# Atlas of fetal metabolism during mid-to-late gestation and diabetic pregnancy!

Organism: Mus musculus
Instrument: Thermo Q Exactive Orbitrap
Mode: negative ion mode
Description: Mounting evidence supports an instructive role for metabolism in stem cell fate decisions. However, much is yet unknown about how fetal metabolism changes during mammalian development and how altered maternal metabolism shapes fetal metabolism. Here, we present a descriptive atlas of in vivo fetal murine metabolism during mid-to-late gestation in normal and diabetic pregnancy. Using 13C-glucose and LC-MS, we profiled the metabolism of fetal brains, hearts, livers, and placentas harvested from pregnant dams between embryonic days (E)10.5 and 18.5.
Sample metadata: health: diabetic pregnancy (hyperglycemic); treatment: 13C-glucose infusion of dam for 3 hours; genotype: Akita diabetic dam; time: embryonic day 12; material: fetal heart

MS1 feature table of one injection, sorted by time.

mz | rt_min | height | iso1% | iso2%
112.039 | 3.02 | 3.5e4 | - | -
248.580 | 3.02 | 2.5e4 | - | -
263.043 | 3.02 | 2.2e4 | - | -
401.158 | 3.02 | 1.9e4 | - | -
252.086 | 3.02 | 1.9e4 | - | -
186.964 | 3.02 | 1.9e4 | - | -
109.039 | 3.02 | 1.8e4 | - | -
207.065 | 3.07 | 1.6e5 | 12 | -
227.066 | 3.07 | 9.3e4 | - | -
204.065 | 3.07 | 7.7e4 | - | -
163.070 | 3.07 | 7.6e4 | - | -
254.079 | 3.07 | 5.2e4 | - | -
218.139 | 3.07 | 4.1e4 | - | -
184.934 | 3.07 | 3.0e4 | - | -
353.100 | 3.07 | 2.8e4 | - | -
280.247 | 3.07 | 2.6e4 | - | -
114.054 | 3.13 | 7.8e4 | - | -
446.176 | 3.13 | 7.2e4 | 36 | -
154.013 | 3.13 | 5.8e4 | - | -
136.990 | 3.13 | 5.4e4 | - | -
146.080 | 3.13 | 4.3e4 | - | -
218.111 | 3.13 | 4.0e4 | - | -
182.044 | 3.13 | 4.0e4 | - | -
177.039 | 3.13 | 2.7e4 | - | -
107.048 | 3.13 | 2.4e4 | - | -
282.251 | 3.13 | 2.3e4 | - | -
261.054 | 3.13 | 2.0e4 | - | -
290.062 | 3.13 | 2.0e4 | - | -
145.122 | 3.13 | 1.8e4 | - | -
100.039 | 3.13 | 1.6e4 | - | -
209.089 | 3.13 | 1.6e4 | - | -
240.142 | 3.13 | 1.6e4 | - | -
198.075 | 3.18 | 5.5e4 | - | -
184.951 | 3.18 | 4.4e4 | - | -
233.075 | 3.18 | 2.7e4 | - | -
215.066 | 3.18 | 2.2e4 | - | -
407.145 | 3.18 | 2.1e4 | - | -
179.033 | 3.18 | 1.7e4 | - | -
194.048 | 3.18 | 1.5e4 | - | -
244.098 | 3.18 | 1.5e4 | - | -
163.016 | 3.23 | 9.8e4 | - | -
182.938 | 3.23 | 6.5e4 | - | -
322.075 | 3.23 | 4.8e4 | - | -
239.015 | 3.23 | 3.9e4 | - | -
456.233 | 3.23 | 3.8e4 | - | -
259.013 | 3.23 | 3.0e4 | - | -
228.930 | 3.23 | 2.4e4 | - | -
185.117 | 3.23 | 2.2e4 | - | -
436.112 | 3.23 | 2.1e4 | - | -
204.912 | 3.23 | 2.0e4 | - | -
230.985 | 3.23 | 1.8e4 | - | -
281.097 | 3.29 | 1.1e5 | - | -
132.011 | 3.29 | 6.3e4 | - | -
139.013 | 3.29 | 4.8e4 | - | -
168.057 | 3.29 | 2.5e4 | - | -
182.947 | 3.29 | 2.3e4 | - | -
439.217 | 3.29 | 2.2e4 | - | -
219.099 | 3.29 | 1.9e4 | - | -
188.033 | 3.29 | 1.7e4 | - | -
90.017 | 3.34 | 1.9e5 | - | -
121.041 | 3.34 | 1.5e5 | - | -
182.955 | 3.34 | 1.4e5 | - | -
135.943 | 3.34 | 1.2e5 | - | -
262.066 | 3.34 | 6.7e4 | - | -
218.091 | 3.34 | 5.3e4 | - | -
451.171 | 3.34 | 4.7e4 | - | -
218.093 | 3.34 | 4.4e4 | - | -
459.193 | 3.34 | 3.6e4 | - | -
200.001 | 3.34 | 3.3e4 | - | -
136.006 | 3.34 | 2.1e4 | - | -
218.088 | 3.34 | 2.1e4 | - | -
180.028 | 3.34 | 2.0e4 | - | -
477.175 | 3.34 | 1.9e4 | - | -
359.028 | 3.34 | 1.5e4 | - | -
171.076 | 3.34 | 1.4e4 | - | -
182.987 | 3.39 | 1.1e5 | - | -
485.197 | 3.39 | 4.7e4 | - | -
392.067 | 3.39 | 3.9e4 | - | -
218.136 | 3.39 | 3.6e4 | - | -
165.054 | 3.39 | 2.6e4 | - | -
166.045 | 3.39 | 2.1e4 | - | -
256.058 | 3.39 | 2.1e4 | - | -
518.215 | 3.39 | 1.7e4 | - | -
328.154 | 3.39 | 1.5e4 | - | -
462.189 | 3.44 | 1.5e5 | 30 | -
429.189 | 3.44 | 1.3e5 | - | -
198.003 | 3.44 | 1.1e5 | - | -
266.088 | 3.44 | 9.5e4 | - | -
144.028 | 3.44 | 4.9e4 | - | -
177.075 | 3.44 | 4.6e4 | - | -
218.067 | 3.44 | 4.1e4 | - | -
400.052 | 3.44 | 3.1e4 | - | -
114.956 | 3.44 | 3.0e4 | - | -
445.197 | 3.44 | 1.8e4 | - | -
243.079 | 3.44 | 1.3e4 | - | -
124.999 | 3.50 | 1.3e5 | - | -
438.215 | 3.50 | 9.7e4 | - | -
153.017 | 3.50 | 7.9e4 | - | -
145.059 | 3.50 | 4.3e4 | - | -
184.968 | 3.50 | 3.2e4 | - | -
180.040 | 3.50 | 3.0e4 | - | -
184.989 | 3.50 | 2.9e4 | - | -
143.053 | 3.50 | 2.6e4 | - | -
344.110 | 3.50 | 2.3e4 | - | -
244.129 | 3.50 | 2.3e4 | - | -
144.056 | 3.50 | 1.5e4 | - | -
88.039 | 3.55 | 5.7e4 | - | -
430.094 | 3.55 | 2.4e4 | - | -
361.160 | 3.55 | 2.2e4 | - | -
256.092 | 3.55 | 1.8e4 | - | -
173.091 | 3.55 | 1.6e4 | - | -
440.139 | 3.55 | 1.6e4 | - | -
409.181 | 3.55 | 1.5e4 | - | -
203.091 | 3.55 | 1.4e4 | - | -
165.029 | 3.55 | 1.3e4 | - | -
164.001 | 3.60 | 1.8e5 | - | -
71.012 | 3.60 | 1.2e5 | - | -
182.935 | 3.60 | 1.2e5 | - | -
215.127 | 3.60 | 1.0e5 | - | -
161.007 | 3.60 | 1.0e5 | - | -
110.974 | 3.60 | 8.4e4 | - | -
210.985 | 3.60 | 5.2e4 | - | -
400.090 | 3.60 | 4.7e4 | - | -
408.112 | 3.60 | 4.5e4 | - | -
221.028 | 3.60 | 3.2e4 | - | -
99.007 | 3.60 | 2.4e4 | - | -
107.059 | 3.60 | 2.4e4 | - | -
328.105 | 3.60 | 2.1e4 | - | -
133.059 | 3.60 | 2.0e4 | - | -
74.031 | 3.60 | 1.6e4 | - | -
184.994 | 3.60 | 1.6e4 | - | -
269.078 | 3.60 | 1.4e4 | - | -
192.101 | 3.60 | 1.3e4 | - | -
127.050 | 3.60 | 1.1e4 | - | -
178.992 | 3.60 | 1.0e4 | - | -
142.049 | 3.65 | 2.0e5 | - | -
157.049 | 3.65 | 1.3e5 | - | -
216.086 | 3.65 | 7.2e4 | - | -
193.080 | 3.65 | 7.0e4 | - | -
385.127 | 3.65 | 5.2e4 | - | -
198.953 | 3.65 | 3.6e4 | - | -
379.013 | 3.65 | 3.2e4 | - | -
185.027 | 3.65 | 2.4e4 | - | -
422.072 | 3.65 | 2.2e4 | - | -
166.075 | 3.65 | 2.2e4 | - | -
192.077 | 3.65 | 2.1e4 | - | -
187.998 | 3.65 | 1.9e4 | - | -
206.948 | 3.65 | 1.7e4 | - | -
170.019 | 3.65 | 1.6e4 | - | -
250.977 | 3.65 | 1.6e4 | - | -
400.135 | 3.65 | 1.5e4 | - | -
126.018 | 3.65 | 1.5e4 | - | -
182.954 | 3.71 | 1.4e5 | - | -
182.956 | 3.71 | 1.4e5 | - | -
175.060 | 3.71 | 6.9e4 | - | -
227.091 | 3.71 | 4.9e4 | - | -
100.002 | 3.71 | 4.5e4 | - | -
184.951 | 3.71 | 4.4e4 | - | -
72.991 | 3.71 | 3.8e4 | - | -
203.102 | 3.71 | 2.7e4 | - | -
220.935 | 3.71 | 2.2e4 | - | -
202.071 | 3.71 | 2.0e4 | - | -
377.104 | 3.71 | 1.6e4 | - | -
124.006 | 3.71 | 1.1e4 | - | -
298.104 | 3.76 | 1.5e5 | 11 | -
460.173 | 3.76 | 5.9e4 | - | -
179.010 | 3.76 | 4.8e4 | - | -
179.559 | 3.76 | 1.5e4 | - | -
253.129 | 3.76 | 1.3e4 | - | -
298.912 | 3.76 | 1.3e4 | - | -
191.074 | 3.81 | 3.5e4 | - | -
94.989 | 3.81 | 3.1e4 | - | -
379.170 | 3.81 | 2.8e4 | - | -
182.979 | 3.81 | 2.7e4 | - | -
234.097 | 3.81 | 2.2e4 | - | -
197.057 | 3.81 | 1.5e4 | - | -
103.027 | 3.81 | 1.4e4 | - | -
103.042 | 3.81 | 1.2e4 | - | -
302.063 | 3.87 | 6.0e4 | - | -
183.041 | 3.87 | 4.5e4 | - | -
139.997 | 3.87 | 2.7e4 | - | -
178.024 | 3.87 | 1.9e4 | - | -
218.008 | 3.87 | 1.8e4 | - | -
258.920 | 3.87 | 1.7e4 | - | -
208.060 | 3.87 | 1.5e4 | - | -
84.950 | 3.92 | 6.0e4 | - | -
199.998 | 3.92 | 5.5e4 | - | -
199.037 | 3.92 | 4.8e4 | - | -
180.032 | 3.92 | 3.0e4 | - | -
235.071 | 3.92 | 2.6e4 | - | -
389.104 | 3.92 | 2.3e4 | - | -
375.158 | 3.92 | 2.1e4 | - | -
289.139 | 3.92 | 1.9e4 | - | -
77.013 | 3.92 | 1.7e4 | - | -
112.050 | 3.97 | 1.2e5 | - | -
92.044 | 3.97 | 1.0e5 | - | -
327.022 | 3.97 | 9.9e4 | - | -
181.025 | 3.97 | 6.6e4 | - | -
121.014 | 3.97 | 6.5e4 | - | -
121.024 | 3.97 | 6.4e4 | - | -
179.057 | 3.97 | 5.9e4 | - | -
147.043 | 3.97 | 5.4e4 | - | -
121.043 | 3.97 | 5.0e4 | - | -
350.107 | 3.97 | 4.9e4 | - | -
292.139 | 3.97 | 4.6e4 | - | -
422.085 | 3.97 | 4.0e4 | - | -
204.062 | 3.97 | 3.3e4 | - | -
296.098 | 3.97 | 3.3e4 | - | -
338.035 | 3.97 | 3.0e4 | - | -
329.019 | 3.97 | 2.6e4 | - | -
121.045 | 3.97 | 2.4e4 | - | -
248.053 | 3.97 | 2.2e4 | - | -
294.040 | 3.97 | 2.1e4 | - | -
251.077 | 3.97 | 2.1e4 | - | -
199.027 | 3.97 | 1.6e4 | - | -
129.018 | 4.03 | 9.4e4 | - | -
359.123 | 4.03 | 9.1e4 | 36 | -
288.984 | 4.03 | 4.4e4 | - | -
404.129 | 4.03 | 3.7e4 | - | -
421.166 | 4.03 | 3.7e4 | - | -
410.085 | 4.03 | 3.0e4 | - | -
164.056 | 4.03 | 2.9e4 | - | -
448.173 | 4.03 | 2.9e4 | - | -
164.063 | 4.03 | 2.4e4 | - | -
262.144 | 4.03 | 2.0e4 | - | -
93.000 | 4.03 | 2.0e4 | - | -
182.998 | 4.03 | 1.9e4 | - | -
110.034 | 4.03 | 1.6e4 | - | -
239.091 | 4.03 | 1.6e4 | - | -
89.035 | 4.08 | 1.2e5 | - | -
193.049 | 4.08 | 9.2e4 | - | -
79.955 | 4.08 | 6.3e4 | - | -
408.139 | 4.08 | 6.2e4 | - | -
301.139 | 4.08 | 5.3e4 | - | -
89.090 | 4.08 | 4.3e4 | - | -
178.024 | 4.08 | 2.9e4 | - | -
148.060 | 4.08 | 2.9e4 | - | -
462.171 | 4.08 | 2.8e4 | - | -
125.023 | 4.08 | 2.6e4 | - | -
305.086 | 4.08 | 2.6e4 | - | -
187.071 | 4.08 | 2.5e4 | - | -
150.021 | 4.08 | 2.3e4 | - | -
209.089 | 4.08 | 2.2e4 | - | -
179.016 | 4.08 | 2.1e4 | - | -
251.058 | 4.08 | 1.8e4 | - | -
316.043 | 4.08 | 1.8e4 | - | -
203.054 | 4.08 | 1.4e4 | - | -
276.930 | 4.08 | 1.3e4 | - | -
173.091 | 4.08 | 1.3e4 | - | -
188.044 | 4.14 | 2.0e5 | - | -
92.042 | 4.14 | 1.9e5 | - | -
186.044 | 4.14 | 1.8e5 | - | -
189.047 | 4.14 | 1.7e5 | - | -
243.061 | 4.14 | 1.4e5 | 21 | -
189.054 | 4.14 | 1.3e5 | - | -
221.011 | 4.14 | 1.0e5 | 27 | -
193.060 | 4.14 | 8.5e4 | - | -
224.021 | 4.14 | 8.2e4 | - | -
164.034 | 4.14 | 7.9e4 | - | -
233.082 | 4.14 | 7.6e4 | - | -
137.023 | 4.14 | 7.4e4 | - | -
90.036 | 4.14 | 7.2e4 | - | -
188.050 | 4.14 | 3.6e4 | - | -
174.039 | 4.14 | 3.1e4 | - | -
174.075 | 4.14 | 2.7e4 | - | -
279.037 | 4.14 | 2.4e4 | - | -
90.004 | 4.14 | 2.2e4 | - | -
185.117 | 4.14 | 2.0e4 | - | -
149.059 | 4.14 | 1.9e4 | - | -
115.019 | 4.14 | 1.7e4 | - | -
217.034 | 4.14 | 1.7e4 | - | -
206.045 | 4.19 | 1.8e5 | - | -
172.060 | 4.19 | 1.7e5 | 8 | -
89.027 | 4.19 | 1.5e5 | - | -
245.076 | 4.19 | 1.5e5 | - | -
162.021 | 4.19 | 1.2e5 | - | -
122.966 | 4.19 | 8.7e4 | - | -
188.938 | 4.19 | 5.2e4 | - | -
223.038 | 4.19 | 4.0e4 | - | -
382.051 | 4.19 | 3.5e4 | - | -
236.092 | 4.19 | 3.0e4 | - | -
265.043 | 4.19 | 3.0e4 | - | -
454.147 | 4.19 | 2.2e4 | - | -
230.113 | 4.19 | 2.1e4 | - | -
571.156 | 4.19 | 1.8e4 | - | -
411.087 | 4.19 | 1.7e4 | - | -
973.108 | 4.19 | 1.3e4 | - | -
168.048 | 4.25 | 1.8e5 | - | -
250.035 | 4.25 | 1.6e5 | - | -
92.036 | 4.25 | 1.1e5 | - | -
89.017 | 4.25 | 1.1e5 | - | -
92.056 | 4.25 | 8.2e4 | - | -
172.956 | 4.25 | 5.9e4 | - | -
92.037 | 4.25 | 4.7e4 | - | -
92.040 | 4.25 | 4.7e4 | - | -
328.043 | 4.25 | 4.4e4 | - | -
272.017 | 4.25 | 4.3e4 | - | -
155.033 | 4.25 | 4.2e4 | - | -
219.076 | 4.25 | 4.1e4 | - | -
204.050 | 4.25 | 3.7e4 | - | -
78.994 | 4.25 | 3.4e4 | - | -
269.102 | 4.25 | 1.5e4 | - | -
231.122 | 4.25 | 1.4e4 | - | -
239.038 | 4.30 | 7.0e4 | - | -
226.082 | 4.30 | 6.4e4 | - | -
157.011 | 4.30 | 4.5e4 | - | -
339.048 | 4.30 | 4.4e4 | - | -
355.096 | 4.30 | 4.4e4 | - | -
182.946 | 4.30 | 4.4e4 | - | -
413.165 | 4.30 | 3.8e4 | - | -
149.054 | 4.30 | 3.7e4 | - | -
154.024 | 4.30 | 2.5e4 | - | -
90.021 | 4.30 | 2.1e4 | - | -
361.149 | 4.30 | 1.9e4 | - | -
243.122 | 4.30 | 1.8e4 | - | -
184.977 | 4.30 | 1.7e4 | - | -
238.042 | 4.30 | 1.7e4 | - | -
111.043 | 4.30 | 1.5e4 | - | -
184.943 | 4.30 | 1.4e4 | - | -
181.016 | 4.35 | 1.8e5 | - | -
116.034 | 4.35 | 1.4e5 | - | -
116.927 | 4.35 | 9.3e4 | - | -
396.070 | 4.35 | 9.1e4 | - | -
243.967 | 4.35 | 5.2e4 | - | -
182.979 | 4.35 | 4.8e4 | - | -
197.021 | 4.35 | 4.6e4 | - | -
194.904 | 4.35 | 2.9e4 | - | -
171.945 | 4.35 | 2.8e4 | - | -
346.117 | 4.35 | 2.8e4 | - | -
306.067 | 4.35 | 2.5e4 | - | -
372.103 | 4.35 | 2.2e4 | - | -
122.071 | 4.35 | 1.9e4 | - | -
159.028 | 4.35 | 1.8e4 | - | -
374.155 | 4.35 | 1.7e4 | - | -
244.118 | 4.35 | 1.7e4 | - | -
317.123 | 4.35 | 1.3e4 | - | -
132.928 | 4.35 | 1.1e4 | - | -
185.080 | 4.41 | 8.6e4 | - | -
183.028 | 4.41 | 6.8e4 | - | -
173.982 | 4.41 | 4.9e4 | - | -
130.102 | 4.41 | 4.2e4 | - | -
363.088 | 4.41 | 3.6e4 | - | -
144.065 | 4.41 | 2.2e4 | - | -
142.086 | 4.41 | 1.9e4 | - | -
208.071 | 4.41 | 1.6e4 | - | -
207.076 | 4.47 | 7.1e4 | - | -
270.100 | 4.47 | 6.4e4 | - | -
282.270 | 4.47 | 1.2e4 | - | -
119.033 | 4.52 | 1.7e5 | - | -
308.072 | 4.52 | 6.7e4 | - | -
302.034 | 4.52 | 4.7e4 | - | -
213.011 | 4.52 | 2.9e4 | - | -
322.112 | 4.52 | 2.1e4 | - | -
131.044 | 4.52 | 1.4e4 | - | -
143.011 | 4.52 | 1.1e4 | - | -
152.008 | 4.57 | 1.4e5 | - | -
236.978 | 4.57 | 1.3e5 | - | -
176.055 | 4.57 | 1.2e5 | 17 | -
251.030 | 4.57 | 1.2e5 | - | -
220.091 | 4.57 | 1.1e5 | 16 | 12
280.077 | 4.57 | 9.9e4 | 25 | -
300.119 | 4.57 | 6.9e4 | - | -
235.952 | 4.57 | 6.1e4 | - | -
358.052 | 4.57 | 4.5e4 | - | -
136.006 | 4.57 | 4.2e4 | - | -
444.196 | 4.57 | 4.1e4 | - | -
123.987 | 4.57 | 3.7e4 | - | -
283.087 | 4.57 | 3.4e4 | - | -
162.938 | 4.57 | 3.0e4 | - | -
484.162 | 4.57 | 2.7e4 | - | -
339.925 | 4.57 | 2.6e4 | - | -
275.070 | 4.57 | 2.5e4 | - | -
124.982 | 4.57 | 2.4e4 | - | -
349.084 | 4.57 | 2.2e4 | - | -
161.092 | 4.57 | 2.1e4 | - | -
310.095 | 4.57 | 1.8e4 | - | -
267.082 | 4.57 | 1.8e4 | - | -
131.083 | 4.57 | 1.7e4 | - | -
291.023 | 4.57 | 1.5e4 | - | -
449.176 | 4.57 | 1.5e4 | - | -
130.093 | 4.57 | 1.3e4 | - | -
281.098 | 4.63 | 1.8e5 | - | -
103.013 | 4.63 | 1.5e5 | - | -
241.897 | 4.63 | 1.1e5 | - | -
239.986 | 4.63 | 6.2e4 | - | -
328.098 | 4.63 | 6.0e4 | - | -
101.979 | 4.63 | 5.7e4 | - | -
130.069 | 4.63 | 3.9e4 | - | -
196.071 | 4.63 | 2.7e4 | - | -
145.969 | 4.63 | 2.3e4 | - | -
142.994 | 4.63 | 1.9e4 | - | -
100.051 | 4.63 | 1.8e4 | - | -
186.957 | 4.63 | 1.6e4 | - | -
265.103 | 4.63 | 1.4e4 | - | -
160.096 | 4.68 | 9.6e4 | - | -
348.089 | 4.68 | 4.1e4 | - | -
130.081 | 4.68 | 3.6e4 | - | -
158.018 | 4.68 | 3.2e4 | - | -
278.123 | 4.68 | 2.4e4 | - | -
341.118 | 4.68 | 1.9e4 | - | -
